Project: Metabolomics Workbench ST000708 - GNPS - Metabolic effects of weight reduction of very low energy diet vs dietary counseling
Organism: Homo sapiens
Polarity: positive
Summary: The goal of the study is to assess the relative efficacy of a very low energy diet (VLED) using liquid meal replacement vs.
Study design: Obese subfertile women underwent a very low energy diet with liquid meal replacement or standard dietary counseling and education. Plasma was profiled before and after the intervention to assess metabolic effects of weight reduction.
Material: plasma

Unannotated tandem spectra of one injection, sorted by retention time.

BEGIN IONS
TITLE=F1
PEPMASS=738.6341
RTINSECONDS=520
88.1125 13
395.2614 3
432.2902 3
433.2649 3
446.3929 2
507.3871 3
563.4443 3
563.4639 2
580.5385 4
619.5098 92
703.5726 11
703.6212 3
721.5748 3
738.6367 100
END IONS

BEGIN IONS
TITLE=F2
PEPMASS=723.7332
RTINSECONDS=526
73.0778 9
88.1115 44
591.3543 5
607.3754 18
608.5645 18
618.6179 27
618.6360 10
625.4970 6
625.5305 22
663.4589 80
664.4396 9
706.4820 27
706.5112 76
723.7418 100
END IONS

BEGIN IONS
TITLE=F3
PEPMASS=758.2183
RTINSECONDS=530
147.0658 2
184.0726 8
207.0314 2
221.0841 3
266.9993 1
281.0511 14
326.9653 1
341.0175 7
355.0710 5
415.0342 5
429.0871 8
503.1063 12
758.2188 100
END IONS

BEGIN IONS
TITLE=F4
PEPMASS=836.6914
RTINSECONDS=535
493.3913 21
495.3986 17
537.4140 50
545.4490 22
547.4673 30
563.4304 46
573.4905 19
577.5201 58
651.5322 100
672.6315 53
759.5798 78
776.6053 60
801.6924 78
819.7027 22
END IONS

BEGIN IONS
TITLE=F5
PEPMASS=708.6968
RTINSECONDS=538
59.0625 10
263.2335 2
407.3177 2
409.3321 11
411.3461 15
435.3464 13
437.3725 3
493.4160 1
521.4542 3
575.4989 17
603.5314 11
632.6432 3
673.6146 3
708.6966 100
END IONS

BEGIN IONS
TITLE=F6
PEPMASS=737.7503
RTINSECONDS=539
88.1125 22
179.0005 4
180.0018 3
264.2703 3
431.2837 3
432.2814 6
579.5384 3
632.6302 16
650.6438 6
684.5604 4
702.5744 23
720.5171 4
720.5962 4
737.7511 100
END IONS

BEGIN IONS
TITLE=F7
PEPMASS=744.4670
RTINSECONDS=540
184.0741 2
216.8961 2
272.9228 14
337.2743 4
455.1914 3
591.1784 7
599.5026 100
600.5046 12
603.5349 6
609.1873 11
627.1868 2
627.2141 2
744.4644 86
END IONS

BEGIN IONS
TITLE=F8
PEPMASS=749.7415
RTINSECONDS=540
264.2718 22
452.3361 4
462.2942 4
614.5987 6
614.6348 11
632.6335 100
650.6160 7
650.6442 18
654.1097 11
663.5256 19
714.6309 5
732.5585 5
732.6578 7
749.7465 24
END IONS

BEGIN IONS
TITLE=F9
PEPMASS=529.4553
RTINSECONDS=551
161.0993 2
203.1040 2
219.1728 10
219.1913 2
231.1854 2
233.1849 3
235.1682 11
235.1854 2
259.1671 3
417.3315 5
487.4446 13
487.4860 2
527.7694 3
529.4603 100
END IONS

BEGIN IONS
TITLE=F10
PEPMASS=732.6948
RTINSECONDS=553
88.1134 13
184.0757 1
411.3742 2
566.8082 1
617.5521 1
641.6393 1
696.5742 1
715.5197 1
732.6928 100
END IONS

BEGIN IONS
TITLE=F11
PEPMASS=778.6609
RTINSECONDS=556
193.0137 4
221.0481 20
237.0425 3
419.2444 5
461.2913 11
473.3272 30
680.6194 13
696.5981 14
713.5607 4
725.6059 9
743.6180 100
761.6160 5
761.6462 7
778.6526 89
END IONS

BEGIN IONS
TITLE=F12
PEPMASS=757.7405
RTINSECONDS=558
83.0873 1
100.1133 21
281.0518 1
337.2421 9
338.2458 7
397.2924 1
398.2975 1
416.3173 1
696.5892 1
697.5886 20
757.7418 100
END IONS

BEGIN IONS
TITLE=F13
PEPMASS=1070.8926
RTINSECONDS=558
413.2655 87
680.6204 100
1070.8928 89
END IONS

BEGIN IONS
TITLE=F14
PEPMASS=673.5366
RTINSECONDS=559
358.3397 12
425.2658 4
613.3848 2
638.6148 100
639.6071 5
END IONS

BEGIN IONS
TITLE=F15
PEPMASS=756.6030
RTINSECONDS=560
100.1112 1
184.0682 1
337.2424 17
397.2933 3
416.3224 1
551.4824 1
696.5811 33
754.1534 1
756.6072 100
END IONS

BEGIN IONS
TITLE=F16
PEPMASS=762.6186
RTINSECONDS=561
463.3731 37
465.3917 100
467.4063 25
489.3924 46
491.4077 39
517.4233 29
519.4379 25
545.4550 37
547.4713 24
573.4883 28
575.5003 55
601.5182 35
680.6202 71
745.6389 24
END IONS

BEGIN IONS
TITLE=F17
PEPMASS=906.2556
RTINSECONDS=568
147.0644 1
207.0311 1
221.0841 3
281.0490 3
295.1063 1
326.9684 1
341.0170 6
355.0690 11
400.9824 1
429.0880 16
503.1046 1
577.1179 1
889.2335 1
906.2566 100
END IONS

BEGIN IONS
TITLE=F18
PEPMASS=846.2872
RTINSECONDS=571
147.0648 2
207.0323 4
221.0840 15
281.0490 6
295.1023 13
355.0728 2
369.1209 15
443.1402 2
517.1645 1
661.6056 2
744.6377 1
786.6754 2
829.2685 3
846.2899 100
END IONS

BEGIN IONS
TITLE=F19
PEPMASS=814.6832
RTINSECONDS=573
197.0814 2
467.4080 2
515.4091 2
517.4232 13
519.4398 7
541.4291 2
547.4730 2
569.4556 2
573.4861 2
597.4894 5
599.5031 14
601.5195 2
797.6619 12
814.6902 100
END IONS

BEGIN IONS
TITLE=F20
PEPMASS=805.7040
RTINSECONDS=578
59.0623 7
413.2654 8
414.2705 15
415.2749 9
475.3480 1
552.5138 1
667.4724 1
745.5015 3
745.5315 1
745.6348 4
787.5711 3
787.7375 1
803.0986 1
805.7017 100
END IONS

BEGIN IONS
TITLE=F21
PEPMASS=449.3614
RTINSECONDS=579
59.0633 100
241.0493 4
281.1631 4
371.0357 6
389.3521 6
431.3035 3
END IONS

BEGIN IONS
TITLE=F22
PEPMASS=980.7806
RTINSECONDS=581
221.0825 2
281.0504 7
282.0516 2
291.2318 7
341.0174 3
355.0675 5
356.0670 2
429.0893 8
430.0840 5
503.1061 7
504.1064 4
655.4928 11
963.7274 100
END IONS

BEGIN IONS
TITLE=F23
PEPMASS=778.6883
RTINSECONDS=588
221.0479 10
473.3281 16
479.4093 4
481.4270 4
505.4269 6
507.4396 7
519.4413 4
521.4548 7
549.4847 4
577.5217 6
725.6091 6
743.6161 61
761.6366 6
778.6794 100
END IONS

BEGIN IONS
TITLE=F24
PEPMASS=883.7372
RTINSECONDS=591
59.0638 4
603.5151 1
783.6423 1
798.6696 18
801.6488 1
823.6287 1
847.6346 1
847.6843 1
854.1215 1
865.7622 1
866.7317 1
880.9278 5
883.7421 100
END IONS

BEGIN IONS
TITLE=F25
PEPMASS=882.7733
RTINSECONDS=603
149.1325 4
163.1470 3
197.0800 66
198.0842 27
199.0844 7
237.1131 6
535.4751 4
561.4873 9
623.5076 5
783.6068 4
833.6683 4
847.6869 10
865.7013 100
875.7230 5
END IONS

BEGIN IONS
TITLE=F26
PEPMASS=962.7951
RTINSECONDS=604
100.1118 4
100.1255 1
575.5094 1
599.4967 4
877.6770 4
877.7137 19
877.7657 4
902.7249 11
904.7379 6
927.8211 3
945.7859 7
962.7950 100
END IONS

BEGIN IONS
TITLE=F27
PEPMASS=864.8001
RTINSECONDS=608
88.0801 1
88.1134 27
551.4987 2
561.4973 1
563.4983 1
577.5128 7
605.5289 1
622.4715 1
847.7212 1
861.9399 1
864.7936 100
END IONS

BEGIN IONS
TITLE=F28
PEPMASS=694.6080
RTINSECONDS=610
153.0927 4
191.1814 4
219.1359 2
407.2581 3
457.3688 11
471.3812 5
485.4070 5
499.4322 2
579.5358 100
595.4988 3
621.5258 3
677.5724 17
677.6059 6
694.6136 59
END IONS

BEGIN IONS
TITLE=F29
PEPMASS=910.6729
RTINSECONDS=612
587.4990 8
597.4860 11
599.5020 11
601.5200 33
611.5082 11
613.5206 43
615.5256 9
625.5120 5
651.5350 5
825.6946 49
847.5423 5
852.7119 41
893.7524 39
910.6746 100
END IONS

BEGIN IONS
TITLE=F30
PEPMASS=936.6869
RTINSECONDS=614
590.5288 2
591.5053 2
591.5362 3
649.5105 3
851.7086 45
851.7505 10
854.7078 2
878.7383 22
901.7128 2
919.7512 3
928.7325 5
928.7575 4
928.7923 2
936.6829 100
END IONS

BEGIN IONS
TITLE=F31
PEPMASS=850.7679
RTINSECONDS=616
547.3466 6
548.4804 4
550.4765 4
551.4904 7
552.5134 4
553.5107 12
575.4916 9
576.5013 13
577.5080 16
578.5194 5
799.6138 4
815.6586 10
833.7480 8
850.7620 100
END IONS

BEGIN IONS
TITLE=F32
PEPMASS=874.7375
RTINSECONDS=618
573.4849 15
574.4906 42
575.4978 69
576.5070 81
577.5118 100
578.5223 36
579.5262 41
599.5037 18
600.5078 68
601.5115 91
602.5204 9
603.5218 12
839.7367 14
857.7498 85
END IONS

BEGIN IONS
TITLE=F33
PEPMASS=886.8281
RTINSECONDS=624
563.5003 6
573.4896 7
575.5023 5
585.4847 4
587.5031 57
589.5178 100
591.5311 25
599.5012 57
601.5185 42
603.5323 5
613.5189 14
627.5361 6
851.7418 5
869.7579 42
END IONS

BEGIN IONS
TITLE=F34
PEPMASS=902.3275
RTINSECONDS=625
578.5161 5
579.5305 5
580.5256 4
597.8617 15
601.5137 30
602.5214 100
603.5288 74
604.5356 40
605.5381 32
613.9047 5
627.5201 5
884.7624 5
885.7689 15
902.3298 21
END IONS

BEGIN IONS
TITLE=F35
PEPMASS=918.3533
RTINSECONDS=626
611.9354 3
612.8852 27
613.8907 100
614.8985 28
615.8939 3
915.4165 3
918.3508 92
END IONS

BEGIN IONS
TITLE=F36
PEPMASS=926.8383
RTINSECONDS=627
578.5230 18
579.5240 19
603.5327 31
604.5392 100
605.5416 95
624.5057 18
625.5114 33
626.5225 34
627.5266 51
628.5383 20
629.5427 26
652.5396 15
653.5414 22
909.7773 93
END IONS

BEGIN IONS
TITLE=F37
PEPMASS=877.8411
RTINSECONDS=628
575.4982 22
576.5046 48
577.5107 94
578.5152 100
579.5235 73
580.5269 57
601.5179 11
602.5225 37
603.5242 83
604.5274 74
605.5392 6
606.5423 5
842.7578 5
860.7656 32
END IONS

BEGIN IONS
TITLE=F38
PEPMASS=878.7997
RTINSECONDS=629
575.5002 2
576.5068 5
577.5065 11
578.5142 15
579.5220 13
580.5294 9
581.5289 5
602.5229 3
603.5250 7
604.5260 11
605.5345 9
607.5516 1
861.7722 6
878.7993 100
END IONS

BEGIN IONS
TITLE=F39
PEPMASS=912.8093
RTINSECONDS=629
565.5179 7
591.5321 11
607.8510 6
608.8589 37
609.8636 37
610.8694 33
611.8742 21
612.8821 13
613.5128 6
625.5139 7
639.5338 7
895.7670 10
905.7596 5
912.7982 100
END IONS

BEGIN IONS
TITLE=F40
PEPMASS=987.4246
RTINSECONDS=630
88.1138 13
89.1158 1
102.1310 1
905.7521 24
984.2677 1
984.3036 1
987.4198 100
END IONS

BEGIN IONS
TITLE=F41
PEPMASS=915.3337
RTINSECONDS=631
609.8645 3
610.8725 34
611.8782 37
612.8829 23
613.8879 9
614.8929 1
915.3314 100
END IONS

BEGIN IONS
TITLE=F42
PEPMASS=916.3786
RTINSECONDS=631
610.8704 10
611.8776 100
612.8842 88
613.8904 36
614.8910 5
END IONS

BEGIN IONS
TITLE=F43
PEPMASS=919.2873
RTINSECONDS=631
612.8870 4
613.8910 54
614.8946 100
615.8965 7
END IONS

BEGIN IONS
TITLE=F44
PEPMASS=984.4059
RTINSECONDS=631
88.1135 20
88.1238 7
89.1127 4
100.1125 12
101.1119 6
102.1289 60
601.5055 18
601.5287 6
603.5062 7
603.5446 15
605.5589 5
922.2924 18
967.8132 9
984.4077 100
END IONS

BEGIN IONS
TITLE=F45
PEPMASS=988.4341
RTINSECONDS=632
88.1131 11
905.7615 3
906.7562 66
930.7717 2
988.4286 100
END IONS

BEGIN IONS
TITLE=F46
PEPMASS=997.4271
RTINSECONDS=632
88.1138 79
89.1156 10
100.1119 5
102.1314 9
602.5201 8
685.5902 7
912.7563 23
931.7142 10
931.7717 42
937.7190 29
980.7057 13
980.7765 5
997.4128 100
END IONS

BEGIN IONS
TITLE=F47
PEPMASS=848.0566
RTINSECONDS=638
549.4845 55
550.5289 69
588.5336 100
END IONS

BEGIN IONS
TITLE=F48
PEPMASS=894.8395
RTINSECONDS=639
576.5067 11
577.3969 9
577.5135 21
578.5164 29
579.5261 34
581.5394 16
603.5313 13
604.5432 15
605.5353 23
623.4996 25
637.5350 9
829.6575 10
859.7135 13
894.8284 100
END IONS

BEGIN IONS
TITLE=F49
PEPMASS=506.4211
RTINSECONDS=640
88.1146 9
116.1431 100
506.4186 25
END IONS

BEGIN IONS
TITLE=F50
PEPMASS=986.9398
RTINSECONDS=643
100.1117 22
101.1152 6
102.1281 100
603.5456 8
END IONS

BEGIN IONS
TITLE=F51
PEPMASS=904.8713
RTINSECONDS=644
575.5042 14
580.5360 10
581.5390 9
601.5161 16
602.5215 56
603.5278 89
604.5375 74
605.5422 100
606.5526 38
607.5590 54
630.5519 9
631.5593 20
869.7814 5
887.7958 26
END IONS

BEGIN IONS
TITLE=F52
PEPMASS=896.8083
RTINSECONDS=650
339.2902 6
551.5337 4
552.5179 3
579.5468 3
580.5289 4
597.4962 2
599.5127 2
611.4849 3
611.5177 5
613.5247 15
625.5207 100
639.5397 34
653.5542 5
879.7911 4
END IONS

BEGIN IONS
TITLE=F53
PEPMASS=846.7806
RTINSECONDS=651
254.2873 5
547.4744 4
549.4893 6
561.4752 4
561.5029 11
563.4882 2
575.5040 100
589.5188 80
603.5353 8
759.5894 2
786.6786 2
828.7136 4
829.7625 6
846.7905 93
END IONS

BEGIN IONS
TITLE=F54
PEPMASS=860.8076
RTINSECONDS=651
537.5186 7
561.5232 20
563.5394 50
565.5512 14
573.4875 5
575.4987 11
579.5374 3
587.5394 85
589.5581 9
591.5790 3
601.5192 6
825.7672 3
843.7810 19
860.7997 100
END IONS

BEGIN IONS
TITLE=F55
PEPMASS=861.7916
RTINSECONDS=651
562.5269 9
563.5429 12
564.5436 25
565.5544 4
566.5603 7
576.5082 6
577.5212 8
579.5282 11
587.5390 18
588.5421 44
602.5239 5
605.5402 7
844.7878 14
861.8012 100
END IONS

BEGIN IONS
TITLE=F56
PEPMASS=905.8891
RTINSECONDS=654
575.5049 3
576.5040 6
578.5208 4
580.5378 2
603.5334 51
604.5372 100
605.5492 39
606.5523 77
607.5654 15
608.5671 33
631.5645 4
632.5665 10
888.8085 5
902.9372 2
END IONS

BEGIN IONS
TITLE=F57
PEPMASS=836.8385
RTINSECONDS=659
537.5241 41
551.5023 6
563.5395 100
565.5536 4
577.5193 14
591.5698 7
819.7785 14
END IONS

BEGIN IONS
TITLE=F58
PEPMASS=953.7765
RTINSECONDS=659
846.5502 7
868.7811 55
871.7728 88
906.6397 2
953.7664 100
END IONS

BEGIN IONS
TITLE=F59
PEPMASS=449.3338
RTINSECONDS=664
59.0628 100
102.1242 3
170.0753 5
193.0972 3
366.1789 8
389.2042 7
432.3391 5
END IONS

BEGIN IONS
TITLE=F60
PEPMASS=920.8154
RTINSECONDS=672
537.4886 6
549.4890 21
563.5067 8
577.5149 51
591.5350 21
605.5505 40
607.5538 9
619.5695 64
621.5824 100
633.5828 11
647.5927 78
649.6174 17
661.6104 12
675.6273 14
END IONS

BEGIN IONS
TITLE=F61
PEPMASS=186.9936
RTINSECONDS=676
67.9311 7
104.9925 100
127.9546 15
145.0972 6
145.9673 6
169.9629 30
169.9848 3
186.9959 40
END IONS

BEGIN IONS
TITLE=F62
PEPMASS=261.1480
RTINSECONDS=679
98.9768 100
99.9802 25
140.0025 16
140.9697 9
141.0045 16
141.0373 9
159.0340 20
160.0042 20
160.0354 15
200.0581 13
201.0187 12
201.0687 19
242.9717 24
244.1534 11
END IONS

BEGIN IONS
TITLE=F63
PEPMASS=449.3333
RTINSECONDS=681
59.0629 100
301.2070 7
369.3004 7
END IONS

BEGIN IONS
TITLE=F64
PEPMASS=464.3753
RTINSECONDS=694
74.0983 65
88.1139 11
147.0629 6
149.0264 5
207.0294 4
223.0655 5
341.0166 8
342.0162 3
343.0174 27
429.0854 10
431.0876 22
447.1161 36
447.3430 2
464.3698 100
END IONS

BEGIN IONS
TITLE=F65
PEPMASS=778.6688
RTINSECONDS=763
193.0159 5
209.0106 2
221.0478 19
237.0435 3
461.2944 6
473.3295 29
489.3202 3
713.5755 3
725.6113 12
731.5743 3
743.6197 100
760.6497 3
761.6302 11
778.6572 78
END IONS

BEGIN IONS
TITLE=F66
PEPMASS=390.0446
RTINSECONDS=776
80.9491 23
107.9686 39
264.0196 58
271.9415 21
284.9007 33
294.9174 28
304.9675 74
312.9318 29
329.8668 100
329.9079 24
329.9556 24
346.0278 33
355.0639 64
373.3086 44
END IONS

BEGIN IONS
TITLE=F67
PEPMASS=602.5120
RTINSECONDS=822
88.1134 48
212.1165 11
441.3836 3
525.2225 8
602.5167 100
END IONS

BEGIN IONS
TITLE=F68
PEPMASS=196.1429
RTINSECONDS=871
54.9390 2
69.9618 16
71.9412 13
112.0493 18
113.9507 96
136.0262 3
137.0578 2
154.0572 5
154.0977 24
154.9771 100
179.1080 3
179.1246 3
196.1438 42
END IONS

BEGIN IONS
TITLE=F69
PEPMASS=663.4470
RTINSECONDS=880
88.1122 1
102.1291 4
439.2000 4
495.2674 22
551.3226 22
562.4019 11
576.3938 3
576.4186 15
607.3881 28
663.4510 100
END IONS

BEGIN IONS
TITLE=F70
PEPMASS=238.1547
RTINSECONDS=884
84.0826 18
88.1128 63
98.9767 6
112.0511 8
127.0865 6
151.0879 4
154.0995 18
155.0839 4
196.1098 14
196.1421 29
196.9529 9
221.0998 6
221.1508 31
238.1547 100
END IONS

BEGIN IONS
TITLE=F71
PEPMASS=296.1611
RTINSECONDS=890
86.0607 4
88.0779 13
149.0225 100
150.0284 5
166.0080 43
170.0914 8
184.0181 39
205.0836 12
236.1399 5
240.0821 22
254.1154 7
254.1500 9
279.1340 6
279.1696 43
END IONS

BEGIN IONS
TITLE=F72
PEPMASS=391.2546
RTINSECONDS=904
57.0722 2
71.0874 3
113.1328 2
121.0284 2
149.0234 100
167.0336 13
279.1592 6
END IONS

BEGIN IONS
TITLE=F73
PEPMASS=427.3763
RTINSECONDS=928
88.1140 16
102.1280 10
103.1305 3
121.0998 8
139.1081 13
139.1151 3
185.1155 100
203.1266 4
262.9806 39
315.2552 15
323.0236 13
344.9831 4
344.9986 11
END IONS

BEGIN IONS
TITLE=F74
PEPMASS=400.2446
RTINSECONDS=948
88.1132 100
128.9544 3
219.9261 6
256.9662 9
257.9729 6
271.1546 8
279.9276 3
338.9729 3
339.9688 23
383.2013 3
383.2809 11
400.2495 56
END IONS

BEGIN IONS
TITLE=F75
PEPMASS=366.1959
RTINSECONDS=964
88.1133 46
101.0615 3
201.0442 9
223.1051 6
263.0157 6
279.0931 100
306.1636 3
331.9620 2
366.2004 38
END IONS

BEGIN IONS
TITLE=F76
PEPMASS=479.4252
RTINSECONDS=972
88.1131 100
89.1164 23
END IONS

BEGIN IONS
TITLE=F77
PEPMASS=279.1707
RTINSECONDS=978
54.9888 3
98.9762 100
149.0229 28
158.9961 25
159.0326 70
201.0460 12
205.0854 3
219.0537 18
219.0895 16
END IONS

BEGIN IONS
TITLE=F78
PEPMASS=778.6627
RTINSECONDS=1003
193.0155 4
221.0473 19
237.0439 2
461.2917 5
473.3279 32
713.5655 3
725.6113 11
731.5884 3
743.6188 100
760.6361 4
761.6287 10
778.6548 73
END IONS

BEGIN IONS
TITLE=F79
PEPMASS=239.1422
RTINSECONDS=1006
80.9478 4
84.0822 8
102.1290 5
105.0336 12
110.0234 5
127.0503 8
154.0875 3
155.0439 8
163.0751 18
170.0789 5
180.9777 8
197.0934 20
197.1338 5
239.1394 100
END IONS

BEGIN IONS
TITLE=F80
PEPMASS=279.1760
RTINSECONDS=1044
54.9882 3
98.9761 100
149.0231 27
158.0120 2
158.9953 21
159.0324 69
201.0457 11
205.0851 2
219.0537 18
219.0894 15
END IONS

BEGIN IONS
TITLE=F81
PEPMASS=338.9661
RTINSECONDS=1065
98.9762 15
158.9962 15
159.0321 4
180.9809 4
214.9531 2
218.9229 4
219.0165 5
219.0546 5
256.9641 67
278.8939 5
278.9511 8
279.0718 3
320.8621 2
338.9672 100
END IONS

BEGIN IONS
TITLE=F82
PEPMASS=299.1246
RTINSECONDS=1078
57.0725 6
96.9525 17
98.9793 5
130.9381 98
136.9201 8
153.0164 8
180.9844 4
187.0005 100
194.9261 6
216.9490 8
219.0532 4
238.9133 15
243.0633 43
299.1257 54
END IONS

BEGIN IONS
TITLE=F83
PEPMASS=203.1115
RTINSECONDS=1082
82.9990 100
83.0126 13
98.9771 8
101.0089 84
101.9493 6
102.0893 4
111.0032 9
143.0227 18
143.0550 100
161.0606 4
161.0965 4
162.0063 7
188.0863 4
203.1112 51
END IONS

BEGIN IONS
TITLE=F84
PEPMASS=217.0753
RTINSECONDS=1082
54.9850 5
54.9915 2
55.0631 2
98.9760 100
114.9202 25
139.0113 6
154.9308 8
156.9795 4
157.0169 37
158.9441 5
END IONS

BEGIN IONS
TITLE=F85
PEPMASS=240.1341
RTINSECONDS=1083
85.0417 49
103.0417 7
114.0287 4
127.0865 82
149.0230 8
156.0755 3
164.0740 6
177.0570 4
180.9718 7
198.0872 9
198.0977 2
198.1290 8
198.1464 3
240.1345 100
END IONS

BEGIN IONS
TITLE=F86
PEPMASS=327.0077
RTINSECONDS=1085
77.0419 4
80.9746 8
98.9854 100
146.9222 7
152.0592 20
153.0678 13
174.9907 78
178.9200 5
215.0284 12
228.0947 11
233.0384 5
251.0030 41
251.0448 14
327.0036 72
END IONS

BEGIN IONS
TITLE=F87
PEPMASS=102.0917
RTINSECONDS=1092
58.0678 2
60.0474 100
60.0836 9
102.0929 71
END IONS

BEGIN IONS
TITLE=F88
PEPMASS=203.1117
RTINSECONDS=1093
82.9983 100
101.0097 65
101.9504 13
102.0920 5
111.0042 5
143.0186 10
143.0339 7
143.0552 81
143.0869 4
155.0805 6
161.0632 9
186.0789 10
186.1111 5
203.1155 37
END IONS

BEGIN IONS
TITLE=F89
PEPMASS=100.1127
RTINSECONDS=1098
53.0420 3
54.9907 2
55.0572 100
58.0670 4
83.0868 81
100.1136 94
END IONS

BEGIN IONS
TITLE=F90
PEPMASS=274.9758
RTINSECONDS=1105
98.9774 22
154.9336 13
154.9549 8
154.9790 5
157.0152 6
172.9018 9
196.9445 7
214.9319 17
214.9464 10
214.9982 12
256.9628 100
256.9955 35
258.0748 5
END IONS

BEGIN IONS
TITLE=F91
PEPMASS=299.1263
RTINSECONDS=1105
57.0706 7
78.9464 6
96.9447 14
99.0570 5
130.9375 76
134.9476 4
153.0154 12
180.9752 6
187.0004 100
216.9583 9
243.0623 43
299.1254 41
END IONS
